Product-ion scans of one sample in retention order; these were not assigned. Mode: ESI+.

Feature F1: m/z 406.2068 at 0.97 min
ions:
  86.095: 100
  398.214: 93
  86.058: 92
  187.146: 90
  370.216: 81
  187.106: 78
  254.131: 73
  211.016: 68
  136.063: 62
  122.069: 60
  132.067: 53
  84.044: 52
  198.081: 51
  158.092: 51
  272.056: 51
  268.123: 49
  274.117: 48
  211.039: 47
  399.226: 44
  293.129: 44
  152.053: 42
  384.190: 41
  171.073: 40
  380.196: 40
  129.099: 39
  273.009: 39
  312.167: 38
  276.098: 38
  253.124: 36
  192.121: 35
  384.719: 35
  155.079: 34
  188.108: 34
  169.096: 34
  221.073: 34
  258.190: 34

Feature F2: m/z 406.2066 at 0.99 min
ions:
  370.216: 100
  398.217: 95
  187.108: 88
  187.144: 83
  84.080: 66
  173.050: 54
  188.109: 50
  273.097: 50
  254.128: 48
  170.046: 45
  285.150: 45
  97.030: 44
  169.095: 44
  172.108: 44
  347.685: 43
  141.102: 41
  256.081: 41
  155.084: 40
  384.199: 40
  127.086: 39
  136.061: 39
  345.673: 39
  197.098: 38
  214.129: 38
  250.126: 38
  129.101: 37
  244.127: 37
  130.086: 37
  152.059: 35
  282.152: 34
  334.170: 34
  180.084: 34
  249.109: 34
  256.119: 34
  301.134: 33
  339.163: 33

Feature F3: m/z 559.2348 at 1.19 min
ions:
  187.105: 100
  159.077: 48
  187.069: 32
  266.112: 26
  244.130: 24
  188.107: 23
  388.212: 20
  337.158: 20
  171.077: 18
  373.156: 17
  231.077: 17
  279.109: 16
  156.085: 16
  229.153: 16
  127.061: 15
  223.086: 15
  226.157: 15
  222.047: 14
  189.085: 13
  221.093: 13
  341.135: 13
  501.251: 13
  555.206: 13
  147.082: 12
  307.038: 12
  373.195: 12
  495.534: 12
  114.083: 12
  155.079: 12
  352.085: 12
  519.264: 12
  427.195: 12
  247.004: 11
  270.109: 11
  444.228: 11
  144.100: 11

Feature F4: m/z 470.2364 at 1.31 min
ions:
  427.241: 100
  152.057: 95
  155.081: 85
  455.230: 82
  187.109: 58
  136.061: 54
  397.200: 53
  97.027: 50
  169.094: 47
  214.130: 37
  316.166: 35
  315.165: 34
  153.055: 33
  227.116: 33
  456.236: 32
  289.086: 31
  313.148: 31
  408.656: 30
  147.075: 30
  347.688: 29
  226.118: 28
  254.130: 28
  310.126: 26
  129.101: 25
  356.194: 25
  209.081: 25
  128.055: 24
  197.104: 24
  292.125: 24
  219.117: 23
  171.075: 23
  385.248: 22
  148.059: 22
  187.073: 22
  382.995: 22
  286.176: 22

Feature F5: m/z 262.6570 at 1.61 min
ions:
  136.076: 100
  129.102: 59
  84.082: 36
  122.974: 26
  119.048: 24
  86.098: 23
  142.999: 20
  159.980: 19
  155.083: 17
  179.023: 16
  200.122: 16
  241.903: 12
  104.956: 11
  130.086: 10
  145.093: 10
  259.133: 10
  91.051: 10
  231.138: 10
  126.071: 9
  157.108: 9
  167.974: 9
  183.909: 9
  245.051: 9
  118.046: 9
  141.992: 9
  149.009: 9
  225.164: 8
  96.044: 8
  118.990: 8
  130.045: 8
  173.087: 8
  224.141: 8
  237.029: 8
  248.162: 8
  220.153: 8
  181.148: 8

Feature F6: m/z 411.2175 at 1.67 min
ions:
  127.087: 100
  280.121: 80
  84.079: 58
  155.084: 50
  171.080: 43
  281.119: 39
  240.066: 27
  312.059: 27
  312.175: 27
  367.187: 26
  211.114: 25
  255.144: 25
  291.026: 25
  158.094: 24
  244.131: 24
  239.141: 23
  212.024: 22
  226.073: 22
  240.137: 22
  283.105: 22
  376.249: 22
  400.224: 22
  384.186: 21
  334.679: 20
  341.196: 20
  110.067: 20
  131.050: 20
  207.112: 20
  283.168: 20
  295.199: 20
  360.928: 20
  215.007: 20
  162.000: 19
  183.066: 19
  376.156: 19
  150.078: 19

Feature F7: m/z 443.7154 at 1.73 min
ions:
  276.120: 100
  171.075: 39
  86.059: 36
  143.119: 30
  258.109: 18
  143.082: 14
  86.097: 11
  145.062: 11
  310.143: 8
  171.113: 7
  297.026: 7
  272.159: 7
  274.143: 6
  277.126: 6
  215.141: 6
  381.674: 6
  263.996: 6
  189.089: 6
  370.141: 6
  163.106: 5
  440.215: 5
  261.068: 5
  277.154: 5
  284.132: 5
  379.092: 5
  435.939: 5
  172.090: 5
  200.130: 5
  215.102: 5
  301.132: 5
  156.099: 5
  271.182: 5
  273.137: 5
  411.249: 5
  159.018: 5
  185.054: 5

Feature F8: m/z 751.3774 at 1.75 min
ions:
  751.374: 100
  301.186: 26
  526.314: 13
  345.902: 11
  469.278: 11
  380.151: 10
  625.273: 10
  530.344: 10
  518.315: 9
  556.244: 9
  604.197: 9
  225.122: 9
  343.178: 8
  533.739: 8
  658.997: 8
  401.213: 8
  350.090: 8
  432.028: 8
  451.196: 7
  414.178: 7
  345.055: 7
  422.954: 7
  617.117: 7
  217.079: 7
  248.055: 7
  227.158: 7
  435.214: 7
  237.136: 6
  623.016: 6
  640.769: 6
  434.671: 6
  477.869: 6
  549.173: 6
  582.130: 6
  529.917: 6
  138.057: 6

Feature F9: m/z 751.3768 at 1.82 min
ions:
  751.371: 100
  301.187: 30
  451.188: 24
  380.162: 17
  283.108: 15
  155.078: 14
  469.297: 14
  526.295: 12
  129.101: 11
  648.132: 11
  409.221: 10
  245.171: 10
  698.354: 10
  244.169: 10
  226.151: 9
  488.228: 9
  410.075: 9
  508.216: 9
  142.951: 9
  342.135: 8
  560.677: 8
  235.145: 8
  466.113: 8
  563.876: 8
  113.109: 8
  198.123: 8
  663.225: 7
  666.947: 7
  156.065: 7
  433.188: 7
  298.033: 7
  680.173: 7
  699.301: 7
  453.192: 7
  478.146: 7
  546.796: 7

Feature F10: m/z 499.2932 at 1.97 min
ions:
  244.130: 100
  127.091: 24
  157.098: 24
  301.150: 20
  354.151: 17
  188.109: 15
  266.117: 15
  147.074: 13
  242.118: 13
  164.114: 12
  173.099: 12
  382.998: 12
  171.146: 11
  325.178: 11
  135.028: 11
  152.142: 11
  193.107: 11
  353.137: 11
  140.101: 11
  313.669: 11
  356.054: 11
  386.402: 11
  129.973: 10
  203.104: 10
  225.052: 10
  392.158: 10
  399.732: 10
  326.769: 10
  420.183: 10
  238.080: 10
  238.121: 10
  311.072: 10
  307.102: 9
  113.020: 9
  355.042: 9
  185.089: 9

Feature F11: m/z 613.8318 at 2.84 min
ions:
  201.124: 100
  520.287: 79
  303.086: 74
  173.128: 51
  300.192: 41
  521.290: 25
  156.078: 22
  366.213: 20
  120.082: 19
  217.133: 19
  86.096: 18
  304.089: 17
  202.128: 15
  365.219: 14
  245.128: 14
  337.226: 13
  219.149: 13
  136.077: 12
  261.121: 11
  382.708: 10
  423.232: 9
  235.144: 8
  464.245: 7
  129.102: 7
  502.273: 7
  183.151: 6
  153.016: 6
  227.107: 6
  110.069: 6
  269.162: 6
  213.162: 5
  244.122: 5
  155.080: 5
  263.136: 5
  219.033: 5
  367.217: 5

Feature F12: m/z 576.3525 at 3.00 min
ions:
  404.731: 100
  86.095: 80
  405.229: 66
  390.731: 58
  231.170: 58
  302.152: 46
  183.148: 43
  447.275: 34
  356.198: 26
  447.780: 25
  232.172: 24
  211.144: 22
  155.081: 22
  461.271: 21
  405.724: 20
  233.132: 19
  127.087: 18
  376.224: 16
  334.165: 15
  391.230: 15
  136.077: 15
  570.327: 15
  505.064: 14
  518.848: 14
  181.139: 14
  406.134: 13
  390.233: 13
  470.246: 13
  474.144: 12
  392.228: 12
  410.250: 12
  440.276: 12
  563.341: 12
  441.312: 11
  421.147: 11
  483.738: 11

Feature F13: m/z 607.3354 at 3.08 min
ions:
  230.113: 100
  337.225: 23
  365.218: 18
  245.131: 13
  231.116: 12
  213.086: 12
  594.325: 11
  155.082: 8
  185.165: 8
  213.159: 7
  136.076: 7
  376.221: 6
  366.220: 6
  473.276: 6
  217.137: 5
  183.148: 5
  252.134: 5
  211.147: 5
  338.227: 4
  186.167: 4
  399.205: 4
  581.344: 4
  261.124: 4
  233.127: 3
  408.189: 3
  133.057: 3
  388.183: 3
  120.081: 3
  232.119: 2
  562.273: 2
  563.272: 2
  595.326: 2
  577.369: 2
  281.226: 2
  512.292: 2
  592.355: 2

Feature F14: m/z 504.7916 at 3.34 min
ions:
  229.153: 100
  136.075: 99
  155.081: 64
  183.148: 44
  339.204: 40
  86.094: 38
  249.161: 35
  230.158: 29
  383.227: 29
  185.163: 28
  217.132: 26
  127.086: 22
  132.100: 21
  245.125: 20
  211.139: 17
  213.160: 15
  263.139: 13
  231.168: 12
  384.230: 12
  287.211: 11
  137.079: 11
  292.126: 11
  120.080: 11
  169.100: 10
  315.201: 10
  214.161: 10
  294.192: 10
  364.257: 10
  264.132: 10
  246.134: 9
  302.147: 9
  474.272: 9
  272.123: 9
  340.216: 9
  380.211: 9
  191.015: 8

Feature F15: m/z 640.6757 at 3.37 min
ions:
  136.076: 100
  181.097: 42
  292.130: 35
  86.097: 15
  118.084: 8
  119.049: 8
  137.080: 7
  275.100: 7
  169.133: 6
  580.315: 6
  421.169: 6
  230.114: 6
  258.106: 6
  91.053: 6
  202.087: 5
  147.043: 5
  525.922: 5
  231.169: 4
  293.131: 4
  422.175: 4
  84.045: 4
  183.149: 4
  241.085: 4
  524.327: 4
  630.351: 3
  264.142: 3
  401.955: 3

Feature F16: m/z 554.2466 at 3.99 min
ions:
  554.247: 100
  536.238: 14
  518.234: 7
  537.237: 6
  538.260: 6
  276.921: 2
  275.009: 2
  453.114: 2
  533.230: 2
  550.240: 2
  397.271: 2
  538.223: 2
  551.336: 2
  246.873: 2
  540.797: 2
  365.731: 2
  448.122: 2
  466.534: 2
  509.112: 2
  358.231: 2
  152.952: 2
  520.135: 2
  340.198: 2
  381.961: 1
  485.244: 1
  538.163: 1
  267.148: 1
  502.264: 1
  217.088: 1
  495.339: 1
  523.213: 1
  527.231: 1
  542.521: 1
  271.182: 1
  395.249: 1
  445.234: 1

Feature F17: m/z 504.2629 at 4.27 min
ions:
  504.266: 100
  486.250: 27
  252.911: 10
  397.908: 10
  80.948: 9
  120.086: 9
  446.219: 8
  230.150: 8
  171.074: 8
  423.266: 7
  333.782: 7
  369.086: 7
  424.247: 7
  288.063: 7
  318.807: 7
  354.287: 7
  484.895: 7
  197.984: 6
  297.110: 6
  227.060: 6
  318.176: 6
  306.119: 6
  438.213: 6
  321.251: 5
  409.864: 5
  397.074: 5
  405.800: 5
  334.242: 5
  188.915: 4
  486.212: 4
  286.934: 4
  424.906: 4
  468.238: 4

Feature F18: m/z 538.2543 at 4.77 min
ions:
  538.252: 100
  521.243: 27
  520.240: 23
  502.231: 11
  504.202: 10
  531.772: 8
  503.236: 8
  164.928: 7
  245.025: 6
  128.953: 6
  510.967: 5
  239.010: 5
  518.326: 5
  522.195: 5
  491.283: 5
  107.966: 4
  160.901: 4
  227.100: 4
  312.847: 4
  355.976: 4
  400.981: 4
  286.998: 4
  160.962: 4
  223.093: 4
  502.306: 4
  177.052: 3

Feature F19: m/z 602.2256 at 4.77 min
ions:
  544.263: 100
  545.269: 35
  560.226: 11
  373.194: 10
  90.975: 9
  602.222: 9
  267.057: 9
  528.492: 9
  340.873: 8
  252.900: 8
  597.238: 8
  241.153: 7
  547.285: 7
  312.892: 7
  562.227: 7
  320.149: 7
  197.165: 7
  522.219: 7
  538.263: 7
  294.896: 7
  309.169: 7
  369.085: 7
  462.366: 6
  318.849: 6
  518.170: 6
  432.835: 5
  522.196: 5
  466.296: 5
  193.040: 5
  305.171: 4
  364.298: 4
  494.778: 4
  370.847: 4
  414.773: 4
  334.921: 4
  564.224: 4

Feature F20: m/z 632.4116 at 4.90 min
ions:
  355.263: 100
  465.253: 24
  356.267: 24
  373.273: 22
  431.276: 17
  447.243: 13
  466.256: 6
  428.268: 5
  374.277: 5
  357.272: 5
  483.264: 3
  337.257: 3
  245.155: 3
  484.262: 3
  448.246: 3
  159.117: 3
  227.143: 2
  432.284: 2

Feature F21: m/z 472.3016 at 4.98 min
ions:
  431.277: 100
  472.300: 76
  432.280: 26
  465.257: 17
  454.294: 14
  355.264: 13
  447.246: 13
  245.146: 11
  453.256: 10
  203.095: 8
  247.164: 8
  435.252: 8
  110.108: 7
  266.158: 7
  243.055: 7
  96.076: 7
  357.264: 6
  369.196: 6
  181.096: 6
  430.227: 6
  417.237: 6
  148.119: 6
  253.195: 6
  319.182: 6
  287.203: 6
  149.099: 6
  450.300: 6
  242.190: 5
  265.199: 5
  307.073: 5
  397.264: 5
  417.350: 5
  339.115: 5
  377.022: 5
  249.767: 5
  81.068: 5

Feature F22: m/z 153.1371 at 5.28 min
ions:
  153.140: 100
  119.016: 12
  84.960: 11
  132.046: 10
  145.012: 10
  125.107: 9
  98.070: 8
  99.090: 7
  96.070: 7

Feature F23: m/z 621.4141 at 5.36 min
ions:
  540.006: 100
  477.990: 50
  415.977: 46
  558.017: 34
  393.980: 26
  455.990: 25
  475.998: 20
  541.004: 17
  371.977: 17
  413.984: 15
  288.934: 13
  476.997: 10
  290.922: 10
  309.973: 9
  457.984: 9
  349.967: 9
  434.865: 8
  330.916: 8
  287.943: 8
  395.961: 8
  227.928: 7
  322.215: 7
  370.880: 7
  229.120: 7
  168.975: 6
  186.972: 6
  456.982: 6
  331.008: 6
  96.921: 6
  212.959: 6
  289.039: 6
  414.815: 6
  140.064: 6
  261.038: 6
  288.993: 6
  351.005: 6

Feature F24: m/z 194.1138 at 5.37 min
ions:
  135.045: 100
  107.049: 35
  194.116: 14
  84.959: 9
  121.100: 6
  136.045: 6
  118.035: 6
  108.946: 6
  118.944: 5
  115.054: 4
  134.034: 4
  108.055: 4
  184.963: 4

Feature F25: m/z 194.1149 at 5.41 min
ions:
  135.043: 100
  107.049: 46
  136.048: 12
  137.059: 9
  136.929: 8
  148.086: 7
  118.916: 6
  113.966: 6
  163.100: 6
  101.951: 5
  102.953: 5
  108.049: 5
  135.023: 5
  148.141: 4
  169.129: 4
  188.971: 4
  177.918: 4

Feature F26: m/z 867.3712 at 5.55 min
ions:
  453.167: 100
  454.178: 27
  455.167: 17
  437.184: 6
  217.131: 4
  128.954: 4
  86.098: 3
  795.437: 3
  249.060: 2
  489.231: 2
  532.430: 2
  665.429: 2
  689.175: 2
  764.449: 2
  216.107: 2
  709.826: 2
  216.921: 2
  559.908: 2
  341.261: 2
  582.673: 2
  264.265: 2
  451.290: 2
  190.924: 2
  437.122: 2
  542.843: 2
  680.722: 2

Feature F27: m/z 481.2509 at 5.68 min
ions:
  435.244: 100
  436.249: 23
  319.108: 11
  417.134: 10
  348.860: 9
  429.212: 9
  305.127: 9
  434.169: 9
  368.937: 9
  433.681: 8
  453.269: 8
  95.083: 8
  276.950: 8
  305.027: 7
  355.966: 7
  437.878: 7
  80.945: 7
  418.239: 7
  438.253: 7
  462.813: 7
  420.204: 7
  437.257: 7
  310.280: 6
  430.152: 6
  430.435: 5
  465.206: 5
  194.938: 5

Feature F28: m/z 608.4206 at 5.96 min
ions:
  357.279: 100
  358.284: 32
  449.260: 22
  467.272: 18
  431.247: 16
  359.286: 7
  421.276: 7
  432.253: 7
  412.276: 6
  450.265: 5
  403.769: 5
  275.197: 4
  394.269: 4
  221.153: 4
  468.275: 4
  175.148: 3
  149.133: 3
  203.171: 3
  321.259: 3
  469.266: 3
  161.131: 2
  339.272: 2
  207.134: 2
  395.230: 2

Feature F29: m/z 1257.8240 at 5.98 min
ions:
  473.240: 100
  475.238: 34
  474.244: 25
  476.240: 9
  865.536: 6
  829.570: 4
  866.534: 3
  867.538: 3

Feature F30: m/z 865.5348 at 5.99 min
ions:
  473.241: 100
  474.243: 27
  475.235: 25
  437.264: 21
  80.947: 19
  438.269: 10
  476.232: 8
  415.281: 6
  187.146: 5
  82.946: 5
  477.246: 4
  823.515: 4
  364.907: 4
  250.121: 3
  698.975: 3
  824.544: 3
  761.408: 3
  435.244: 3
  357.280: 3
  358.284: 3
  478.297: 3
  505.222: 3
  829.569: 3
  286.985: 2
  689.318: 2
  795.220: 2
  171.078: 2
  438.506: 2
  635.358: 2
  839.556: 2
  351.163: 2

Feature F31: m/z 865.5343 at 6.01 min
ions:
  473.240: 100
  474.238: 34
  437.264: 29
  475.242: 28
  80.947: 20
  82.945: 6
  397.719: 5
  503.275: 4
  824.546: 4
  493.325: 3
  226.155: 3
  438.107: 3
  438.262: 3
  400.241: 3
  543.230: 3
  472.229: 3
  415.283: 3
  306.300: 3
  242.157: 3
  416.284: 2
  475.973: 2
  476.230: 2
  357.279: 2
  413.267: 2
  477.228: 2
  645.640: 2
  661.154: 2
  763.242: 2
  403.111: 2
  600.246: 2
  698.981: 2
  862.963: 2
  286.144: 2
  420.229: 2
  547.219: 2
  561.220: 2

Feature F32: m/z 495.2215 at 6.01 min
ions:
  437.262: 100
  438.269: 46
  357.280: 18
  493.262: 15
  439.258: 13
  358.296: 11
  422.235: 11
  232.052: 11
  452.202: 10
  419.258: 10
  220.170: 10
  422.189: 9
  363.305: 9
  413.239: 9
  449.256: 9
  149.129: 9
  357.171: 9
  392.165: 9
  339.264: 9
  95.087: 8
  396.227: 8
  135.053: 8
  186.139: 8
  304.994: 8
  437.210: 7
  217.006: 7
  433.245: 7
  331.257: 6
  455.267: 6
  382.206: 6
  336.162: 5
  431.244: 5
  438.407: 5

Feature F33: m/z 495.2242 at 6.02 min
ions:
  437.267: 100
  438.266: 20
  158.963: 9
  105.068: 8
  449.256: 8
  104.108: 6
  377.177: 6
  357.288: 6
  401.169: 6
  395.225: 6
  467.270: 5
  161.128: 5
  215.176: 5
  300.271: 5
  134.100: 5
  403.156: 5
  335.673: 5
  334.186: 5
  389.180: 5
  411.208: 4
  435.253: 4
  451.128: 4
  128.136: 4
  455.241: 4
  260.128: 4
  151.111: 4
  245.161: 4
  419.252: 4
  431.996: 4
  439.266: 4
  412.205: 3
  304.176: 3
  336.313: 3

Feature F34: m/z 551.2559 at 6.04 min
ions:
  437.263: 100
  505.246: 29
  438.278: 27
  489.215: 11
  449.254: 10
  211.089: 9
  479.128: 8
  490.201: 8
  433.293: 8
  440.242: 8
  158.969: 8
  409.046: 7
  323.069: 6
  520.252: 6
  155.079: 6
  156.085: 6
  330.907: 6
  460.222: 6
  303.178: 6
  437.217: 5
  507.168: 5
  144.070: 5
  436.200: 5
  415.275: 5
  439.272: 5
  491.173: 5
  509.220: 5
  521.231: 5
  389.135: 5
  455.275: 5
  525.179: 5
  416.253: 4
  161.016: 4
  492.224: 4
  270.326: 4
  308.994: 4

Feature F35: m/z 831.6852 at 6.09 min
ions:
  184.071: 100
  90.976: 25
  438.274: 18
  186.076: 14
  185.069: 12
  179.143: 10
  158.967: 10
  657.109: 10
  420.937: 9
  651.210: 9
  85.049: 9
  300.986: 9
  640.877: 9
  104.106: 8
  543.087: 8
  124.995: 8
  440.287: 8
  404.779: 7
  580.059: 7
  750.575: 7
  437.269: 7
  439.141: 7
  529.198: 7
  488.226: 7
  557.232: 7
  465.120: 7
  487.091: 7
  247.147: 7
  337.072: 7
  352.830: 7
  492.826: 7
  718.784: 7
  825.180: 7
  316.163: 6
  226.944: 6
  747.021: 6

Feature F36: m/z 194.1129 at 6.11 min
ions:
  135.046: 100
  107.048: 77
  136.046: 13
  122.059: 8
  192.061: 8
  98.067: 7
  137.074: 7
  81.070: 5
  162.894: 4

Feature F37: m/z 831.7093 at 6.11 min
ions:
  184.073: 100
  200.952: 12
  437.269: 12
  362.932: 9
  283.018: 9
  598.716: 8
  828.670: 8
  692.670: 7
  438.912: 7
  505.226: 7
  162.908: 6
  145.045: 6
  501.719: 6
  473.236: 6
  86.096: 6
  219.062: 6
  338.881: 6
  124.999: 5
  506.937: 5
  90.972: 5
  148.951: 5
  426.899: 5
  518.805: 5
  430.835: 5
  600.995: 5
  553.801: 5
  577.296: 5
  264.926: 5
  462.848: 5
  494.947: 5
  517.301: 5
  420.914: 5
  645.042: 5
  496.832: 4
  302.145: 4
  436.907: 4

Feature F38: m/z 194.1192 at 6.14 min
ions:
  107.047: 100
  135.046: 63
  136.041: 13
  133.034: 12
  100.937: 12
  84.961: 8
  150.130: 7
  135.084: 5

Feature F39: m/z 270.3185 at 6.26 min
ions:
  270.317: 100
  186.223: 33
  164.925: 14
  82.944: 9
  229.103: 9
  268.213: 9
  117.959: 9
  187.227: 7
  222.003: 7
  100.111: 7
  149.095: 7
  85.100: 5

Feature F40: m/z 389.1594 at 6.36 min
ions:
  247.044: 100
  229.034: 52
  323.073: 49
  287.058: 35
  211.023: 32
  91.056: 26
  305.066: 25
  230.035: 21
  248.044: 20
  231.034: 13
  227.032: 11
  120.984: 9
  324.076: 9
  288.051: 9
  212.024: 9
  229.062: 9
  306.061: 8
  244.092: 8
  184.890: 7
  239.250: 7
  326.369: 7
  128.959: 7
  249.753: 7
  184.977: 7
  172.996: 6
  350.310: 6
  243.119: 6
  341.199: 6
  249.050: 6
  304.039: 5
  247.146: 4
  333.235: 4

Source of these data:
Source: Cutibacterium acnes
Instrument: maXis
Material: bacterial culture
Time: 72 h anaerobic incubation
Strain: Propionibacterium acnes HL063PA2
Extract: methanol
Medium: fecal culture medium with bile salts
Method: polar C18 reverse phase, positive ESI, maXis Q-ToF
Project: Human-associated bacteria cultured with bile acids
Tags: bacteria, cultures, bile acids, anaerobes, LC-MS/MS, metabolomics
